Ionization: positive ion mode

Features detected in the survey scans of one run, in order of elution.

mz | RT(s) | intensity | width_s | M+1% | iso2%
112.966 | 305 | 1.7e1 | 3 | - | -
347.090 | 305 | 3.4e1 | 4 | - | -
158.008 | 305 | 3.1e1 | 27 | - | -
509.130 | 305 | 3.0e1 | 4 | - | -
100.511 | 306 | 1.0e1 | 14 | - | -
186.960 | 307 | 3.7e1 | 14 | - | -
307.109 | 307 | 2.2e1 | 3 | - | -
163.069 | 307 | 1.2e1 | 4 | - | -
552.265 | 307 | 2.6e1 | 5 | - | -
569.194 | 308 | 4.2e1 | 3 | 29 | -
596.174 | 308 | 1.0e1 | 5 | - | -
595.179 | 308 | 4.1e1 | 5 | - | -
787.217 | 308 | 3.0e1 | 4 | - | -
551.191 | 308 | 1.7e1 | 4 | - | -
236.948 | 308 | 1.1e1 | 3 | - | -
133.105 | 308 | 9.9e0 | 3 | - | -
154.998 | 310 | 1.1e1 | 4 | - | -
130.010 | 310 | 1.4e1 | 5 | - | -
799.171 | 310 | 1.0e1 | 3 | - | -
639.198 | 311 | 3.2e1 | 5 | - | -
145.933 | 311 | 1.4e1 | 9 | - | -
186.964 | 312 | 3.4e1 | 4 | - | -
112.019 | 312 | 2.4e1 | 6 | - | -
130.014 | 312 | 1.4e1 | 4 | - | -
102.014 | 313 | 1.3e1 | 4 | - | -
115.968 | 314 | 1.6e1 | 13 | - | -
123.050 | 314 | 1.1e1 | 3 | - | -
114.971 | 314 | 1.0e1 | 4 | - | -
105.036 | 315 | 2.5e1 | 3 | - | -
186.959 | 316 | 3.5e1 | 6 | - | -
171.998 | 316 | 9.1e0 | 11 | - | -
149.025 | 317 | 1.1e1 | 4 | - | -
741.203 | 317 | 1.1e1 | 4 | - | -
876.122 | 318 | 1.3e1 | 3 | - | -
522.255 | 318 | 3.8e1 | 4 | - | -
633.094 | 318 | 2.9e1 | 4 | 50 | -
590.097 | 318 | 1.9e1 | 5 | - | -
332.085 | 318 | 1.8e1 | 4 | - | -
546.056 | 318 | 1.5e1 | 3 | - | -
493.485 | 318 | 1.3e1 | 4 | - | -
541.129 | 318 | 1.1e1 | 3 | - | -
130.012 | 318 | 1.1e1 | 4 | - | -
525.125 | 319 | 3.8e1 | 4 | - | -
112.016 | 319 | 1.9e1 | 4 | - | -
636.048 | 319 | 1.3e1 | 5 | - | -
829.186 | 320 | 3.3e1 | 4 | 36 | -
507.117 | 320 | 2.7e1 | 3 | - | -
102.016 | 321 | 1.3e1 | 2 | - | -
111.990 | 321 | 1.7e1 | 4 | - | -
100.509 | 321 | 1.4e1 | 8 | - | -
154.999 | 322 | 1.2e1 | 10 | - | -
236.942 | 322 | 9.1e0 | 3 | - | -
171.998 | 322 | 9.1e0 | 11 | - | -
130.010 | 323 | 1.6e1 | 4 | - | -
143.964 | 323 | 1.1e1 | 12 | - | -
141.961 | 324 | 3.2e1 | 4 | - | -
520.244 | 324 | 2.2e1 | 4 | - | -
835.275 | 324 | 1.6e1 | 4 | - | -
110.020 | 325 | 1.7e1 | 23 | - | -
156.970 | 325 | 2.0e1 | 9 | - | -
130.016 | 326 | 1.5e1 | 6 | - | -
117.940 | 326 | 1.3e1 | 8 | - | -
115.972 | 326 | 1.2e1 | 3 | - | -
159.967 | 326 | 9.9e0 | 3 | - | -
114.974 | 327 | 1.1e1 | 9 | - | -
659.215 | 328 | 4.8e1 | 5 | - | -
112.018 | 328 | 2.5e1 | 17 | - | -
139.028 | 328 | 1.0e1 | 4 | - | -
111.984 | 329 | 1.7e1 | 2 | - | -
660.212 | 329 | 1.2e1 | 4 | - | -
441.213 | 330 | 1.0e1 | 5 | - | -
143.044 | 330 | 9.1e0 | 13 | - | -
115.967 | 330 | 1.4e1 | 8 | - | -
744.226 | 331 | 4.2e1 | 4 | - | -
331.087 | 331 | 3.8e1 | 5 | - | -
746.202 | 331 | 2.8e1 | 3 | - | -
746.220 | 332 | 3.4e1 | 4 | - | -
771.236 | 332 | 1.2e1 | 7 | - | -
759.218 | 333 | 2.8e1 | 3 | - | -
755.257 | 333 | 2.2e1 | 3 | - | -
714.213 | 333 | 2.0e1 | 3 | - | -
145.933 | 333 | 1.5e1 | 6 | - | -
114.973 | 333 | 1.3e1 | 4 | - | -
715.193 | 334 | 2.6e1 | 5 | - | -
835.277 | 334 | 1.6e1 | 3 | - | -
802.234 | 334 | 2.2e1 | 4 | - | -
130.013 | 334 | 1.4e1 | 9 | - | -
111.520 | 334 | 1.0e1 | 6 | - | -
141.965 | 335 | 3.5e1 | 13 | - | -
595.298 | 335 | 2.0e1 | 6 | - | -
155.001 | 335 | 9.8e0 | 5 | - | -
186.963 | 335 | 3.5e1 | 4 | - | -
159.972 | 336 | 1.2e1 | 2 | - | -
102.013 | 336 | 1.1e1 | 12 | - | -
493.145 | 338 | 2.4e1 | 3 | - | -
115.970 | 338 | 1.5e1 | 7 | - | -
100.509 | 338 | 1.3e1 | 11 | - | -
112.021 | 338 | 2.2e1 | 7 | - | -
468.247 | 338 | 1.2e1 | 3 | - | -
100.512 | 338 | 1.1e1 | 8 | - | -
141.962 | 339 | 3.1e1 | 4 | - | -
720.229 | 339 | 1.7e1 | 4 | - | -
599.312 | 339 | 2.5e1 | 4 | - | -
563.291 | 340 | 1.6e1 | 4 | - | -
159.966 | 340 | 1.2e1 | 7 | - | -
158.004 | 341 | 2.9e1 | 5 | - | -
567.181 | 341 | 3.8e1 | 4 | - | -
159.973 | 343 | 1.2e1 | 6 | - | -
112.962 | 344 | 1.4e1 | 5 | - | -
771.223 | 345 | 4.1e1 | 5 | - | -
141.964 | 345 | 3.0e1 | 7 | - | -
102.017 | 345 | 1.5e1 | 4 | - | -
114.970 | 346 | 1.0e1 | 7 | - | -
213.155 | 347 | 4.4e1 | 5 | - | -
169.980 | 347 | 1.4e1 | 10 | - | -
154.999 | 347 | 1.4e1 | 5 | - | -
143.967 | 347 | 9.1e0 | 5 | - | -
331.094 | 347 | 2.9e1 | 6 | - | -
330.078 | 347 | 1.5e1 | 3 | - | -
145.937 | 347 | 1.2e1 | 4 | - | -
430.013 | 347 | 1.0e1 | 5 | - | -
112.019 | 348 | 3.0e1 | 36 | - | -
112.959 | 349 | 1.2e1 | 7 | - | -
579.143 | 350 | 3.9e1 | 6 | 36 | -
156.976 | 350 | 1.1e1 | 6 | - | -
111.987 | 351 | 2.0e1 | 7 | - | -
141.963 | 352 | 4.7e1 | 17 | - | -
156.972 | 352 | 1.1e1 | 11 | - | -
154.992 | 352 | 1.6e1 | 7 | - | -
143.969 | 352 | 1.1e1 | 3 | - | -
139.040 | 354 | 3.1e1 | 3 | - | -
237.963 | 354 | 3.0e1 | 5 | - | -
775.216 | 354 | 1.0e1 | 4 | - | -
158.008 | 355 | 2.8e1 | 20 | - | -
115.969 | 355 | 2.0e1 | 19 | - | -
689.217 | 355 | 1.1e1 | 5 | - | -
159.965 | 355 | 1.1e1 | 3 | - | -
149.957 | 356 | 1.0e1 | 9 | - | -
358.144 | 356 | 2.5e1 | 3 | - | -
130.011 | 356 | 1.7e1 | 7 | - | -
1048.358 | 357 | 2.1e1 | 5 | - | -
111.987 | 358 | 2.4e1 | 3 | - | -
1123.187 | 358 | 1.9e1 | 4 | - | -
172.000 | 358 | 1.3e1 | 12 | - | -
143.966 | 360 | 1.2e1 | 5 | - | -
193.123 | 360 | 9.1e0 | 4 | - | -
169.981 | 360 | 1.7e1 | 9 | - | -
699.204 | 363 | 4.7e1 | 4 | - | -
631.178 | 364 | 1.2e1 | 3 | - | -
114.973 | 364 | 1.7e1 | 6 | - | -
271.198 | 365 | 1.1e1 | 3 | - | -
182.969 | 365 | 1.0e1 | 4 | - | -
353.087 | 365 | 1.0e1 | 7 | - | -
171.996 | 366 | 1.6e1 | 4 | - | -
660.221 | 366 | 1.5e1 | 3 | - | -
154.994 | 367 | 1.4e1 | 4 | - | -
117.962 | 367 | 9.4e0 | 6 | - | -
145.937 | 368 | 1.3e1 | 4 | - | -
159.973 | 368 | 1.2e1 | 6 | - | -
102.015 | 369 | 1.2e1 | 9 | - | -
158.006 | 369 | 3.1e1 | 4 | - | -
114.974 | 372 | 1.0e1 | 4 | - | -
186.961 | 373 | 5.1e1 | 34 | - | -
115.971 | 373 | 2.0e1 | 14 | - | -
154.989 | 375 | 1.4e1 | 4 | - | -
643.166 | 375 | 1.0e1 | 4 | - | -
115.966 | 378 | 1.9e1 | 6 | - | -
241.895 | 378 | 1.4e1 | 7 | - | -
399.205 | 378 | 1.1e1 | 5 | - | -
111.983 | 379 | 1.8e1 | 3 | - | -
159.973 | 379 | 1.4e1 | 6 | - | -
430.139 | 380 | 4.1e1 | 6 | - | -
431.138 | 380 | 2.0e1 | 5 | - | -
169.982 | 381 | 1.9e1 | 16 | - | -
100.510 | 381 | 1.5e1 | 30 | - | -
112.965 | 381 | 1.4e1 | 9 | - | -
301.263 | 381 | 1.1e1 | 5 | - | -
149.957 | 381 | 1.1e1 | 6 | - | -
186.963 | 382 | 5.1e1 | 8 | - | -
158.009 | 382 | 2.0e1 | 5 | - | -
481.322 | 382 | 1.9e1 | 3 | - | -
115.973 | 382 | 1.5e1 | 4 | - | -
669.189 | 383 | 1.9e1 | 4 | 53 | -
145.936 | 383 | 1.7e1 | 5 | - | -
177.057 | 384 | 1.9e1 | 4 | - | -
112.019 | 385 | 3.4e1 | 16 | - | -
171.998 | 385 | 1.6e1 | 14 | - | -
824.313 | 385 | 1.5e1 | 5 | - | -
873.189 | 385 | 4.9e1 | 6 | 71 | -
802.244 | 385 | 1.9e1 | 5 | - | -
801.229 | 386 | 4.3e1 | 5 | - | -
158.008 | 386 | 2.8e1 | 9 | - | -
547.301 | 386 | 1.6e1 | 6 | - | -
832.141 | 386 | 1.0e1 | 5 | - | -
778.245 | 386 | 3.3e1 | 5 | - | -
875.213 | 386 | 1.2e1 | 5 | - | -
145.932 | 386 | 1.2e1 | 3 | - | -
730.220 | 387 | 1.1e1 | 3 | - | -
143.961 | 387 | 1.0e1 | 3 | - | -
112.960 | 389 | 1.3e1 | 4 | - | -
141.963 | 391 | 4.1e1 | 23 | - | -
405.126 | 391 | 1.0e1 | 5 | - | -
139.994 | 391 | 1.5e1 | 5 | - | -
102.017 | 393 | 1.4e1 | 4 | - | -
130.010 | 393 | 1.8e1 | 5 | - | -
159.968 | 393 | 1.1e1 | 4 | - | -
186.964 | 394 | 4.6e1 | 8 | - | -
102.013 | 394 | 1.0e1 | 4 | - | -
169.979 | 395 | 1.6e1 | 5 | - | -
241.895 | 395 | 1.3e1 | 4 | - | -
145.933 | 396 | 1.5e1 | 4 | - | -
100.511 | 396 | 1.0e1 | 9 | - | -
139.989 | 396 | 2.2e1 | 2 | - | -
130.018 | 398 | 1.1e1 | 4 | - | -
111.989 | 399 | 1.8e1 | 5 | - | -
113.969 | 399 | 5.2e1 | 5 | - | -
169.976 | 399 | 1.6e1 | 3 | - | -
100.508 | 400 | 1.5e1 | 6 | - | -
145.943 | 400 | 1.1e1 | 5 | - | -
115.969 | 401 | 2.1e1 | 18 | - | -
156.980 | 401 | 1.4e1 | 8 | - | -
158.011 | 402 | 3.2e1 | 4 | - | -
154.994 | 403 | 1.7e1 | 4 | - | -
159.971 | 404 | 1.7e1 | 9 | - | -
130.013 | 404 | 1.6e1 | 8 | - | -
208.952 | 404 | 9.1e0 | 3 | - | -
143.042 | 405 | 9.1e0 | 5 | - | -
110.020 | 406 | 2.7e1 | 48 | - | -
172.001 | 407 | 1.5e1 | 17 | - | -
114.974 | 407 | 1.3e1 | 12 | - | -
182.989 | 407 | 1.0e1 | 5 | - | -
143.963 | 409 | 1.4e1 | 6 | - | -
186.966 | 410 | 4.4e1 | 6 | - | -
111.986 | 410 | 3.4e1 | 13 | - | -
156.970 | 410 | 1.2e1 | 4 | - | -
154.994 | 411 | 2.0e1 | 6 | - | -
114.978 | 411 | 9.1e0 | 4 | - | -
115.968 | 412 | 2.1e1 | 7 | - | -
241.898 | 412 | 1.0e1 | 6 | - | -
169.981 | 414 | 1.3e1 | 4 | - | -
111.986 | 416 | 2.0e1 | 6 | - | -
258.898 | 416 | 9.1e0 | 4 | - | -
599.320 | 418 | 2.1e1 | 5 | - | -
145.935 | 418 | 1.7e1 | 3 | - | -
113.017 | 418 | 1.0e1 | 18 | - | -
155.000 | 419 | 1.5e1 | 3 | - | -
114.972 | 419 | 1.3e1 | 11 | - | -
557.174 | 419 | 1.1e1 | 4 | - | -
169.985 | 421 | 2.0e1 | 4 | - | -
186.963 | 422 | 5.0e1 | 12 | - | -
111.525 | 422 | 1.0e1 | 3 | - | -
158.007 | 422 | 2.6e1 | 11 | - | -
141.965 | 423 | 4.2e1 | 11 | - | -
171.998 | 423 | 1.7e1 | 13 | - | -
601.323 | 423 | 9.1e0 | 5 | - | -
139.993 | 424 | 1.9e1 | 5 | - | -
497.148 | 424 | 3.1e1 | 4 | - | -
159.969 | 425 | 1.5e1 | 14 | - | -
112.963 | 426 | 1.3e1 | 4 | - | -
258.890 | 426 | 9.1e0 | 4 | - | -
330.078 | 427 | 1.2e1 | 6 | - | -
712.227 | 427 | 9.1e0 | 4 | - | -
385.161 | 427 | 3.5e1 | 8 | 26 | -
257.198 | 427 | 1.9e1 | 2 | - | -
114.969 | 427 | 1.5e1 | 5 | - | -
235.173 | 428 | 1.6e1 | 6 | - | -
360.278 | 428 | 1.8e1 | 4 | - | -
177.134 | 428 | 1.8e1 | 6 | - | -
184.990 | 428 | 1.4e1 | 6 | - | -
196.145 | 428 | 1.0e1 | 4 | - | -
135.120 | 429 | 1.1e1 | 9 | - | -
141.965 | 429 | 3.3e1 | 8 | - | -
158.008 | 429 | 2.0e1 | 7 | - | -
172.005 | 430 | 1.3e1 | 5 | - | -
365.144 | 431 | 2.9e1 | 7 | - | -
383.158 | 432 | 3.7e1 | 9 | - | -
497.148 | 432 | 2.9e1 | 8 | - | -
159.118 | 432 | 1.7e1 | 8 | - | -
352.231 | 432 | 3.0e1 | 4 | - | -
133.106 | 432 | 1.7e1 | 7 | - | -
156.971 | 432 | 1.4e1 | 7 | - | -
681.416 | 432 | 1.2e1 | 5 | - | -
711.376 | 433 | 5.0e1 | 7 | 43 | -
149.137 | 433 | 2.7e1 | 9 | - | -
145.934 | 434 | 1.9e1 | 13 | - | -
241.893 | 434 | 1.0e1 | 4 | - | -
115.969 | 435 | 2.0e1 | 3 | - | -
139.989 | 435 | 1.4e1 | 8 | - | -
110.022 | 435 | 2.4e1 | 4 | - | -
498.151 | 436 | 1.1e1 | 4 | - | -
158.005 | 437 | 2.3e1 | 5 | - | -
145.931 | 437 | 1.8e1 | 4 | - | -
141.963 | 437 | 3.9e1 | 10 | - | -
154.998 | 437 | 1.4e1 | 5 | - | -
241.882 | 438 | 1.6e1 | 3 | - | -
115.968 | 439 | 1.9e1 | 16 | - | -
528.165 | 439 | 1.8e1 | 7 | - | -
113.018 | 439 | 1.0e1 | 2 | - | -
169.977 | 440 | 1.8e1 | 5 | - | -
171.995 | 441 | 1.6e1 | 7 | - | -
130.012 | 442 | 1.7e1 | 12 | - | -
184.987 | 442 | 1.6e1 | 10 | - | -
126.963 | 443 | 9.4e0 | 7 | - | -
241.889 | 444 | 1.7e1 | 8 | - | -
158.007 | 444 | 2.8e1 | 11 | - | -
139.992 | 444 | 1.8e1 | 6 | - | -
100.511 | 444 | 1.8e1 | 17 | - | -
159.969 | 444 | 1.7e1 | 5 | - | -
141.966 | 445 | 4.1e1 | 6 | - | -
154.993 | 445 | 1.7e1 | 7 | - | -
145.939 | 445 | 1.7e1 | 4 | - | -
112.962 | 445 | 1.3e1 | 12 | - | -
226.181 | 446 | 1.2e1 | 4 | - | -
130.009 | 447 | 1.4e1 | 10 | - | -
143.965 | 449 | 1.5e1 | 4 | - | -
117.937 | 449 | 1.0e1 | 4 | - | -
111.987 | 450 | 2.9e1 | 27 | - | -
171.999 | 451 | 1.4e1 | 8 | - | -
159.973 | 452 | 1.3e1 | 6 | - | -
145.935 | 452 | 1.2e1 | 5 | - | -
177.133 | 452 | 1.2e1 | 3 | - | -
114.972 | 453 | 1.3e1 | 8 | - | -
186.964 | 453 | 5.0e1 | 8 | - | -
266.067 | 453 | 3.4e1 | 8 | - | -
141.963 | 453 | 3.3e1 | 6 | - | -
296.240 | 453 | 2.3e1 | 6 | - | -
159.122 | 453 | 1.5e1 | 3 | - | -
362.289 | 453 | 1.1e1 | 4 | - | -
307.097 | 454 | 3.9e1 | 7 | - | -
165.132 | 454 | 3.2e1 | 10 | - | -
323.088 | 454 | 1.6e1 | 5 | - | -
112.957 | 454 | 1.3e1 | 7 | - | -
143.960 | 454 | 9.2e0 | 8 | - | -
139.989 | 454 | 1.6e1 | 12 | - | -
111.988 | 455 | 2.2e1 | 4 | - | -
115.965 | 455 | 1.8e1 | 3 | - | -
169.985 | 455 | 1.3e1 | 4 | - | -
111.522 | 455 | 1.2e1 | 16 | - | -
147.118 | 455 | 2.1e1 | 7 | - | -
102.019 | 456 | 1.4e1 | 13 | - | -
367.160 | 456 | 1.2e1 | 9 | - | -
159.969 | 457 | 1.7e1 | 12 | - | -
716.429 | 457 | 1.0e1 | 8 | - | -
385.176 | 458 | 3.0e1 | 11 | - | -
197.158 | 458 | 5.1e1 | 4 | - | -
135.123 | 458 | 2.0e1 | 10 | - | -
105.073 | 458 | 1.4e1 | 3 | - | -
171.106 | 458 | 1.2e1 | 6 | - | -
141.001 | 458 | 1.1e1 | 8 | - | -
348.280 | 458 | 1.1e1 | 6 | - | -
135.119 | 459 | 2.2e1 | 4 | - | -
159.119 | 459 | 2.0e1 | 6 | - | -
600.341 | 459 | 1.7e1 | 4 | - | -
100.509 | 459 | 1.5e1 | 8 | - | -
114.976 | 459 | 1.0e1 | 4 | - | -
307.093 | 459 | 3.9e1 | 3 | - | -
149.138 | 459 | 3.1e1 | 6 | - | -
296.235 | 459 | 2.6e1 | 7 | - | -
119.089 | 459 | 2.0e1 | 5 | - | -
480.226 | 459 | 1.2e1 | 4 | - | -
714.412 | 460 | 4.3e1 | 4 | 74 | -
387.177 | 460 | 2.7e1 | 7 | - | -
133.103 | 460 | 2.4e1 | 3 | - | -
601.334 | 460 | 2.0e1 | 5 | - | -
177.131 | 460 | 1.7e1 | 4 | - | -
239.072 | 460 | 1.5e1 | 5 | - | -
376.306 | 460 | 1.4e1 | 3 | - | -
266.064 | 460 | 3.4e1 | 5 | - | -
137.135 | 462 | 1.9e1 | 6 | - | -
171.997 | 462 | 1.5e1 | 3 | - | -
119.086 | 462 | 2.2e1 | 5 | - | -
749.305 | 462 | 1.0e1 | 3 | - | -
180.151 | 463 | 3.4e1 | 5 | - | -
271.089 | 463 | 3.7e1 | 6 | - | -
111.988 | 463 | 1.8e1 | 6 | - | -
137.139 | 464 | 1.6e1 | 4 | - | -
156.970 | 464 | 9.9e0 | 5 | - | -
237.149 | 465 | 2.0e1 | 7 | - | -
171.999 | 465 | 1.4e1 | 6 | - | -
485.250 | 465 | 3.0e1 | 5 | - | -
484.253 | 465 | 1.7e1 | 4 | - | -
121.107 | 466 | 1.2e1 | 12 | - | -
114.971 | 466 | 1.2e1 | 11 | - | -
145.937 | 467 | 1.9e1 | 6 | - | -
115.969 | 468 | 2.1e1 | 14 | - | -
112.961 | 468 | 1.6e1 | 3 | - | -
117.935 | 468 | 1.0e1 | 3 | - | -
158.008 | 469 | 2.6e1 | 24 | - | -
186.962 | 469 | 5.2e1 | 14 | - | -
111.987 | 470 | 1.8e1 | 4 | - | -
130.012 | 470 | 1.6e1 | 7 | - | -
182.993 | 470 | 1.6e1 | 5 | - | -
143.964 | 470 | 1.1e1 | 10 | - | -
172.002 | 471 | 1.2e1 | 3 | - | -
145.933 | 472 | 1.8e1 | 4 | - | -
638.238 | 473 | 3.1e1 | 7 | - | -
159.970 | 473 | 1.6e1 | 5 | - | -
241.891 | 473 | 1.3e1 | 4 | - | -
115.967 | 474 | 1.9e1 | 4 | - | -
154.995 | 474 | 1.7e1 | 5 | - | -
